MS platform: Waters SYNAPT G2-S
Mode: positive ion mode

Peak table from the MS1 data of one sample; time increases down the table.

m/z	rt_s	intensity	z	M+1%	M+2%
814.204	960	1.1e4	3	155	-
763.567	960	1.0e4	-	-	-
814.605	960	8.9e3	-	-	-
808.888	960	8.9e3	-	-	-
808.742	960	8.5e3	-	-	-
827.575	960	7.8e3	-	-	-
814.135	960	7.8e3	3	193	-
827.492	960	7.3e3	-	-	-
808.650	960	7.0e3	3	79	-
792.391	960	6.7e3	-	-	-
827.007	960	6.3e3	-	-	-
760.811	960	6.2e3	-	-	-
808.690	960	6.1e3	-	-	-
827.755	960	6.0e3	-	-	-
808.837	960	5.8e3	-	-	-
792.546	960	5.6e3	-	-	-
141.959	960	5.3e3	-	-	-
827.184	960	4.9e3	-	-	-
770.181	960	4.6e3	-	-	-
826.227	960	4.5e3	-	-	-
846.631	960	4.5e3	-	-	-
827.972	960	4.4e3	-	-	-
761.008	960	3.6e3	-	-	-
246.862	964	1.3e4	-	-	-
763.504	964	1.0e4	-	-	-
230.890	964	6.2e3	-	-	-
791.852	964	5.9e3	-	-	-
809.498	964	4.3e3	-	-	-
280.096	977	2.8e3	-	-	-
262.859	977	1.8e3	-	-	-
258.886	980	3.2e3	-	-	-
295.836	980	1.8e3	-	-	-
218.929	980	1.8e3	-	-	-
190.933	984	1.0e4	-	-	-
195.912	984	3.7e3	-	-	-
191.941	984	2.9e3	-	-	-
112.956	984	2.8e3	-	-	-
167.917	984	2.7e3	-	-	-
208.944	984	2.4e3	-	-	-
201.887	984	2.4e3	-	-	-
151.923	984	1.7e3	-	-	-
240.884	984	1.7e3	-	-	-
279.865	989	2.8e3	-	-	-
307.861	997	4.3e3	-	-	-
317.853	1036	2.0e3	-	-	-
